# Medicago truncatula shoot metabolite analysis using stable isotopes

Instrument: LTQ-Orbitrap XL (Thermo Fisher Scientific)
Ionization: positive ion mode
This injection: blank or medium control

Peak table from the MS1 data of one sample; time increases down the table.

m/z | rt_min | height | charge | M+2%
311.147 | 41.93 | 1.3e4 | - | -
219.648 | 41.97 | 3.8e4 | - | -
240.162 | 41.97 | 2.3e4 | - | -
333.204 | 41.97 | 2.2e4 | - | -
102.536 | 41.97 | 2.2e4 | - | -
323.241 | 41.97 | 2.1e4 | - | -
553.511 | 41.97 | 1.6e4 | - | -
534.328 | 41.97 | 1.5e4 | - | -
371.168 | 41.97 | 1.5e4 | - | -
490.302 | 41.97 | 1.4e4 | - | -
143.107 | 41.97 | 1.4e4 | - | -
443.189 | 41.97 | 1.2e4 | - | -
699.489 | 42.00 | 3.2e4 | - | -
269.212 | 42.00 | 2.2e4 | - | -
634.381 | 42.00 | 2.2e4 | - | -
221.637 | 42.00 | 1.5e4 | - | -
624.360 | 42.00 | 1.5e4 | - | -
782.593 | 42.03 | 2.0e4 | - | -
469.205 | 42.03 | 1.7e4 | - | -
845.692 | 42.03 | 1.6e4 | - | -
731.543 | 42.03 | 1.4e4 | - | -
758.633 | 42.03 | 1.4e4 | - | -
273.168 | 42.03 | 1.3e4 | - | -
635.393 | 42.06 | 1.6e4 | - | -
503.283 | 42.06 | 1.5e4 | - | -
580.334 | 42.06 | 1.3e4 | - | -
112.018 | 42.10 | 3.4e4 | - | -
334.187 | 42.10 | 1.7e4 | - | -
390.249 | 42.10 | 1.6e4 | - | -
207.159 | 42.10 | 1.5e4 | - | -
440.286 | 42.10 | 1.3e4 | - | -
169.086 | 42.10 | 1.3e4 | - | -
820.535 | 42.13 | 1.5e4 | - | -
339.236 | 42.13 | 1.4e4 | - | -
478.330 | 42.13 | 1.3e4 | - | -
302.152 | 42.13 | 1.3e4 | - | -
536.308 | 42.13 | 1.3e4 | - | -
619.295 | 42.13 | 1.2e4 | - | -
663.321 | 42.13 | 1.1e4 | - | -
633.377 | 42.16 | 4.0e4 | - | -
495.223 | 42.16 | 3.9e4 | - | -
434.276 | 42.16 | 2.1e4 | - | -
188.620 | 42.16 | 1.8e4 | - | -
461.237 | 42.16 | 1.8e4 | - | -
107.967 | 42.16 | 1.5e4 | - | -
567.278 | 42.16 | 1.1e4 | - | -
200.365 | 42.19 | 2.2e4 | - | -
561.253 | 42.19 | 1.4e4 | - | -
793.568 | 42.19 | 1.3e4 | - | -
188.601 | 42.19 | 1.3e4 | - | -
585.618 | 42.19 | 1.1e4 | - | -
787.481 | 42.23 | 1.5e4 | - | -
467.262 | 42.23 | 1.5e4 | - | -
854.567 | 42.26 | 2.4e4 | - | -
387.199 | 42.26 | 2.0e4 | - | -
576.638 | 42.26 | 1.9e4 | - | -
188.622 | 42.26 | 1.8e4 | - | -
758.533 | 42.26 | 1.8e4 | - | -
423.200 | 42.26 | 1.5e4 | - | -
801.457 | 42.26 | 1.3e4 | - | -
299.259 | 42.26 | 1.3e4 | - | -
170.097 | 42.29 | 3.9e4 | - | -
414.238 | 42.29 | 2.1e4 | - | -
543.242 | 42.29 | 1.7e4 | - | -
265.217 | 42.29 | 1.4e4 | - | -
365.194 | 42.29 | 1.4e4 | - | -
497.273 | 42.29 | 1.4e4 | - | -
178.036 | 42.29 | 1.3e4 | - | -
377.739 | 42.32 | 3.3e4 | - | -
408.260 | 42.32 | 1.9e4 | - | -
255.232 | 42.32 | 1.7e4 | - | -
346.286 | 42.32 | 1.3e4 | - | -
320.207 | 42.32 | 1.1e4 | - | -
834.523 | 42.35 | 3.7e4 | - | -
847.554 | 42.35 | 1.8e4 | - | -
415.259 | 42.35 | 1.3e4 | - | -
323.147 | 42.35 | 1.3e4 | - | -
758.632 | 42.39 | 1.5e4 | - | -
101.060 | 42.39 | 1.3e4 | - | -
522.292 | 42.39 | 1.2e4 | - | -
337.235 | 42.42 | 2.7e4 | - | -
582.349 | 42.42 | 2.0e4 | - | -
852.762 | 42.42 | 1.2e4 | - | -
395.171 | 42.45 | 1.9e4 | - | -
404.265 | 42.45 | 1.9e4 | - | -
587.268 | 42.45 | 1.7e4 | - | -
115.076 | 42.45 | 1.6e4 | - | -
137.133 | 42.45 | 1.5e4 | - | -
235.170 | 42.45 | 1.4e4 | - | -
379.228 | 42.45 | 1.3e4 | - | -
782.593 | 42.48 | 2.3e4 | - | -
577.351 | 42.48 | 2.1e4 | - | -
853.765 | 42.48 | 1.8e4 | - | -
804.576 | 42.48 | 1.7e4 | - | -
851.549 | 42.48 | 1.7e4 | - | -
377.292 | 42.48 | 1.6e4 | - | -
390.213 | 42.48 | 1.4e4 | - | -
578.355 | 42.48 | 1.3e4 | - | -
606.349 | 42.48 | 1.1e4 | - | -
369.225 | 42.52 | 2.0e4 | - | -
368.218 | 42.52 | 1.7e4 | - | -
266.191 | 42.52 | 1.4e4 | - | -
692.515 | 42.52 | 1.3e4 | - | -
619.362 | 42.55 | 3.8e4 | - | -
758.547 | 42.55 | 3.5e4 | 1 | -
354.285 | 42.55 | 2.7e4 | - | -
188.623 | 42.55 | 2.0e4 | - | -
569.382 | 42.55 | 1.6e4 | - | -
413.267 | 42.55 | 1.5e4 | - | -
534.328 | 42.55 | 1.5e4 | - | -
111.039 | 42.55 | 1.5e4 | - | -
611.356 | 42.55 | 1.5e4 | - | -
627.300 | 42.55 | 1.4e4 | - | -
425.179 | 42.55 | 1.3e4 | - | -
430.390 | 42.58 | 2.4e4 | - | -
704.460 | 42.58 | 1.8e4 | - | -
285.225 | 42.58 | 1.6e4 | - | -
855.501 | 42.58 | 1.6e4 | - | -
464.286 | 42.58 | 1.6e4 | - | -
713.477 | 42.58 | 1.5e4 | - | -
102.536 | 42.61 | 1.6e4 | - | -
569.294 | 42.61 | 1.3e4 | - | -
205.642 | 42.64 | 2.4e4 | - | -
171.138 | 42.64 | 1.6e4 | - | -
293.212 | 42.64 | 1.4e4 | - | -
506.297 | 42.68 | 1.8e4 | - | -
838.544 | 42.68 | 1.8e4 | - | -
490.302 | 42.68 | 1.4e4 | - | -
469.242 | 42.68 | 1.4e4 | - | -
461.236 | 42.68 | 1.3e4 | - | -
409.220 | 42.68 | 1.3e4 | - | -
539.283 | 42.71 | 1.8e4 | - | -
873.481 | 42.71 | 1.8e4 | - | -
605.143 | 42.74 | 3.7e4 | - | -
367.209 | 42.74 | 1.9e4 | - | -
758.611 | 42.74 | 1.7e4 | - | -
255.159 | 42.74 | 1.7e4 | - | -
524.308 | 42.74 | 1.6e4 | - | -
650.404 | 42.74 | 1.5e4 | - | -
207.159 | 42.74 | 1.2e4 | - | -
226.657 | 42.77 | 2.0e4 | - | -
256.116 | 42.77 | 1.6e4 | - | -
319.225 | 42.77 | 1.6e4 | - | -
467.226 | 42.77 | 1.6e4 | - | -
571.310 | 42.77 | 1.2e4 | - | -
853.766 | 42.80 | 1.6e4 | - | -
657.311 | 42.80 | 1.2e4 | - | -
478.266 | 42.80 | 1.1e4 | - | -
678.472 | 42.80 | 1.1e4 | - | -
574.492 | 42.84 | 2.1e4 | - | -
111.039 | 42.84 | 2.0e4 | - | -
125.082 | 42.84 | 1.7e4 | - | -
522.292 | 42.84 | 1.6e4 | - | -
553.263 | 42.84 | 1.3e4 | - | -
459.203 | 42.84 | 1.2e4 | - | -
321.241 | 42.87 | 2.6e4 | - | -
314.270 | 42.87 | 1.7e4 | - | -
782.601 | 42.87 | 1.3e4 | - | -
605.279 | 42.87 | 1.1e4 | - | -
411.770 | 42.90 | 3.2e4 | - | -
725.439 | 42.93 | 1.4e4 | - | -
850.545 | 42.97 | 3.1e4 | - | -
112.018 | 42.97 | 2.6e4 | - | -
663.321 | 42.97 | 1.8e4 | - | -
368.218 | 42.97 | 1.7e4 | - | -
462.271 | 42.97 | 1.5e4 | - | -
826.737 | 42.97 | 1.2e4 | - | -
399.767 | 43.00 | 2.6e4 | - | -
501.268 | 43.00 | 2.2e4 | - | -
838.544 | 43.00 | 1.5e4 | - | -
611.305 | 43.00 | 1.5e4 | - | -
659.326 | 43.00 | 1.5e4 | - | -
622.381 | 43.00 | 1.5e4 | - | -
378.249 | 43.00 | 1.4e4 | - | -
580.334 | 43.00 | 1.3e4 | - | -
359.168 | 43.00 | 1.2e4 | - | -
669.532 | 43.00 | 1.1e4 | - | -
786.587 | 43.03 | 3.4e4 | - | -
394.746 | 43.03 | 2.1e4 | - | -
699.489 | 43.06 | 3.7e4 | - | -
299.241 | 43.06 | 1.5e4 | - | -
551.269 | 43.06 | 1.5e4 | - | -
627.300 | 43.10 | 1.7e4 | - | -
384.263 | 43.10 | 1.7e4 | - | -
339.346 | 43.10 | 1.7e4 | - | -
141.091 | 43.13 | 2.2e4 | - | -
807.560 | 43.13 | 2.0e4 | - | -
409.221 | 43.13 | 1.5e4 | - | -
101.060 | 43.13 | 1.4e4 | - | -
212.632 | 43.13 | 1.4e4 | - | -
469.242 | 43.13 | 1.3e4 | - | -
409.184 | 43.13 | 1.1e4 | - | -
285.225 | 43.16 | 1.8e4 | - | -
845.692 | 43.19 | 2.0e4 | - | -
428.338 | 43.19 | 2.0e4 | - | -
137.096 | 43.19 | 1.5e4 | - | -
615.336 | 43.19 | 1.1e4 | - | -
561.253 | 43.22 | 1.5e4 | - | -
855.501 | 43.22 | 1.4e4 | - | -
647.393 | 43.22 | 1.3e4 | - | -
789.548 | 43.22 | 1.3e4 | - | -
524.308 | 43.22 | 1.2e4 | - | -
580.370 | 43.26 | 3.1e4 | - | -
758.609 | 43.26 | 2.0e4 | - | -
782.598 | 43.26 | 1.6e4 | - | -
354.319 | 43.29 | 3.3e4 | - | -
200.368 | 43.29 | 2.3e4 | - | -
748.512 | 43.29 | 2.1e4 | - | -
188.627 | 43.29 | 1.8e4 | - | -
865.531 | 43.29 | 1.6e4 | - | -
583.274 | 43.29 | 1.3e4 | - | -
636.388 | 43.29 | 1.1e4 | - | -
316.225 | 43.32 | 2.2e4 | - | -
629.382 | 43.32 | 1.8e4 | - | -
643.589 | 43.32 | 1.7e4 | - | -
443.208 | 43.32 | 1.6e4 | - | -
816.651 | 43.32 | 1.5e4 | - | -
788.621 | 43.32 | 1.4e4 | - | -
408.260 | 43.32 | 1.4e4 | - | -
548.308 | 43.32 | 1.2e4 | - | -
743.450 | 43.35 | 1.7e4 | - | -
311.147 | 43.35 | 1.5e4 | - | -
857.779 | 43.35 | 1.4e4 | - | -
169.086 | 43.35 | 1.4e4 | - | -
299.259 | 43.35 | 1.2e4 | - | -
149.024 | 43.38 | 2.2e4 | - | -
559.273 | 43.38 | 1.6e4 | - | -
541.263 | 43.41 | 2.0e4 | - | -
360.239 | 43.41 | 1.5e4 | - | -
534.328 | 43.41 | 1.5e4 | - | -
266.191 | 43.45 | 1.5e4 | - | -
531.279 | 43.45 | 1.3e4 | - | -
491.247 | 43.45 | 1.3e4 | - | -
567.359 | 43.45 | 1.2e4 | - | -
327.254 | 43.51 | 2.4e4 | - | -
349.235 | 43.51 | 2.0e4 | - | -
396.223 | 43.51 | 1.9e4 | - | -
255.159 | 43.51 | 1.7e4 | - | -
650.404 | 43.51 | 1.6e4 | - | -
578.355 | 43.51 | 1.5e4 | - | -
567.278 | 43.51 | 1.4e4 | - | -
529.226 | 43.51 | 1.2e4 | - | -
378.241 | 43.51 | 1.2e4 | - | -
356.218 | 43.54 | 3.0e4 | - | -
263.165 | 43.54 | 2.5e4 | - | -
360.265 | 43.54 | 2.1e4 | - | -
437.746 | 43.54 | 1.9e4 | - | -
188.611 | 43.54 | 1.7e4 | - | -
663.321 | 43.54 | 1.6e4 | - | -
508.276 | 43.54 | 1.6e4 | - | -
687.358 | 43.54 | 1.5e4 | - | -
413.267 | 43.54 | 1.5e4 | - | -
111.039 | 43.54 | 1.4e4 | - | -
189.643 | 43.54 | 1.4e4 | - | -
304.176 | 43.54 | 1.4e4 | - | -
699.488 | 43.57 | 4.1e4 | - | -
702.553 | 43.57 | 1.8e4 | - | -
622.381 | 43.57 | 1.5e4 | - | -
769.500 | 43.57 | 1.3e4 | - | -
242.651 | 43.61 | 3.5e4 | - | -
732.556 | 43.61 | 2.2e4 | - | -
325.202 | 43.61 | 2.1e4 | - | -
449.361 | 43.61 | 1.7e4 | - | -
409.184 | 43.61 | 1.6e4 | - | -
266.233 | 43.61 | 1.5e4 | - | -
352.197 | 43.61 | 1.4e4 | - | -
395.168 | 43.61 | 1.3e4 | - | -
569.258 | 43.61 | 1.2e4 | - | -
343.173 | 43.61 | 1.2e4 | - | -
771.574 | 43.61 | 1.1e4 | - | -
758.537 | 43.64 | 2.5e4 | - | -
820.536 | 43.64 | 1.7e4 | - | -
112.018 | 43.64 | 1.7e4 | - | -
314.269 | 43.67 | 1.5e4 | - | -
460.224 | 43.67 | 1.5e4 | - | -
355.173 | 43.67 | 1.4e4 | - | -
521.385 | 43.67 | 1.4e4 | - | -
390.298 | 43.67 | 1.3e4 | - | -
315.196 | 43.70 | 1.9e4 | - | -
524.308 | 43.70 | 1.4e4 | - | -
299.241 | 43.70 | 1.4e4 | - | -
372.320 | 43.70 | 1.2e4 | - | -
412.272 | 43.73 | 1.7e4 | - | -
627.300 | 43.73 | 1.3e4 | - | -
534.328 | 43.73 | 1.2e4 | - | -
382.247 | 43.76 | 3.2e4 | - | -
722.471 | 43.76 | 3.0e4 | - | -
312.363 | 43.76 | 2.8e4 | - | -
327.142 | 43.76 | 1.8e4 | - | -
624.360 | 43.76 | 1.8e4 | - | -
782.600 | 43.76 | 1.4e4 | - | -
859.536 | 43.79 | 2.2e4 | - | -
701.440 | 43.79 | 1.8e4 | - | -
711.497 | 43.79 | 1.4e4 | - | -
729.472 | 43.83 | 1.8e4 | - | -
212.632 | 43.83 | 1.4e4 | - | -
865.531 | 43.83 | 1.4e4 | - | -
323.147 | 43.83 | 1.4e4 | - | -
111.081 | 43.83 | 1.3e4 | - | -
702.508 | 43.86 | 2.1e4 | - | -
165.114 | 43.86 | 2.1e4 | - | -
384.263 | 43.86 | 1.8e4 | - | -
427.231 | 43.86 | 1.8e4 | - | -
553.511 | 43.86 | 1.8e4 | - | -
851.549 | 43.86 | 1.6e4 | - | -
587.269 | 43.86 | 1.5e4 | - | -
367.209 | 43.86 | 1.5e4 | - | -
653.537 | 43.86 | 1.4e4 | - | -
687.358 | 43.86 | 1.3e4 | - | -
485.200 | 43.86 | 1.2e4 | - | -
873.482 | 43.86 | 1.2e4 | - | -
381.236 | 43.86 | 1.1e4 | - | -
577.005 | 43.89 | 2.0e4 | - | -
223.989 | 43.89 | 1.9e4 | - | -
157.086 | 43.89 | 1.6e4 | - | -
250.159 | 43.89 | 1.5e4 | - | -
605.279 | 43.89 | 1.5e4 | - | -
188.646 | 43.89 | 1.4e4 | - | -
548.308 | 43.89 | 1.2e4 | - | -
553.409 | 43.92 | 1.5e4 | - | -
462.271 | 43.92 | 1.2e4 | - | -
200.370 | 43.95 | 2.1e4 | - | -
461.237 | 43.95 | 1.8e4 | - | -
692.515 | 43.95 | 1.7e4 | - | -
825.733 | 43.95 | 1.5e4 | - | -
155.107 | 43.95 | 1.5e4 | - | -
665.337 | 43.95 | 1.2e4 | - | -
255.232 | 43.98 | 2.1e4 | - | -
857.779 | 43.98 | 1.5e4 | - | -
295.116 | 44.01 | 1.3e4 | - | -
910.530 | 44.01 | 1.2e4 | - | -
394.746 | 44.04 | 2.3e4 | - | -
497.273 | 44.04 | 1.6e4 | - | -
445.205 | 44.04 | 1.5e4 | - | -
269.212 | 44.04 | 1.5e4 | - | -
433.205 | 44.04 | 1.5e4 | - | -
499.216 | 44.04 | 1.4e4 | - | -
478.302 | 44.04 | 1.3e4 | - | -
837.540 | 44.07 | 3.9e4 | 1 | -
672.469 | 44.07 | 2.9e4 | - | -
768.566 | 44.07 | 2.4e4 | - | -
200.371 | 44.07 | 2.2e4 | - | -
553.263 | 44.07 | 2.0e4 | - | -
434.276 | 44.07 | 2.0e4 | - | -
801.488 | 44.07 | 1.5e4 | - | -
521.385 | 44.07 | 1.5e4 | - | -
322.186 | 44.07 | 1.3e4 | - | -
703.353 | 44.07 | 1.2e4 | - | -
844.689 | 44.11 | 3.2e4 | - | -
719.487 | 44.11 | 2.5e4 | - | -
613.320 | 44.11 | 2.1e4 | - | -
493.227 | 44.11 | 1.5e4 | - | -
266.191 | 44.11 | 1.4e4 | - | -
506.297 | 44.11 | 1.4e4 | - | -
188.646 | 44.11 | 1.3e4 | - | -
299.241 | 44.14 | 1.6e4 | - | -
782.550 | 44.20 | 2.7e4 | - | -
583.612 | 44.20 | 2.5e4 | - | -
294.243 | 44.20 | 2.4e4 | - | -
551.269 | 44.20 | 2.0e4 | - | -
788.621 | 44.20 | 1.9e4 | - | -
409.275 | 44.20 | 1.6e4 | - | -
141.091 | 44.20 | 1.6e4 | - | -
172.153 | 44.20 | 1.5e4 | - | -
457.220 | 44.20 | 1.5e4 | - | -
643.331 | 44.20 | 1.4e4 | - | -
541.299 | 44.23 | 1.7e4 | - | -
715.475 | 44.23 | 1.5e4 | - | -
171.138 | 44.23 | 1.4e4 | - | -
107.967 | 44.23 | 1.4e4 | - | -
327.142 | 44.23 | 1.4e4 | - | -
270.132 | 44.26 | 1.6e4 | - | -
464.287 | 44.26 | 1.4e4 | - | -
482.261 | 44.26 | 1.2e4 | - | -
417.153 | 44.30 | 3.8e4 | - | -
611.305 | 44.30 | 1.7e4 | - | -
789.548 | 44.30 | 1.6e4 | - | -
334.187 | 44.33 | 1.7e4 | - | -
665.337 | 44.33 | 1.3e4 | - | -
851.759 | 44.33 | 1.2e4 | - | -
584.615 | 44.36 | 2.5e4 | - | -
758.537 | 44.36 | 2.2e4 | - | -
337.274 | 44.36 | 2.0e4 | - | -
467.226 | 44.36 | 2.0e4 | - | -
807.560 | 44.36 | 1.9e4 | - | -
497.273 | 44.36 | 1.8e4 | - | -
348.202 | 44.36 | 1.7e4 | - | -
639.557 | 44.36 | 1.5e4 | - | -
769.501 | 44.36 | 1.5e4 | - | -
804.576 | 44.39 | 1.8e4 | - | -
154.159 | 44.39 | 1.3e4 | - | -
751.541 | 44.42 | 2.7e4 | - | -
592.370 | 44.42 | 2.7e4 | - | -
585.619 | 44.42 | 1.8e4 | - | -
595.361 | 44.42 | 1.7e4 | - | -
266.233 | 44.42 | 1.6e4 | - | -
593.382 | 44.42 | 1.5e4 | - | -
856.775 | 44.45 | 2.2e4 | - | -
851.549 | 44.45 | 1.9e4 | - | -
318.192 | 44.45 | 1.8e4 | - | -
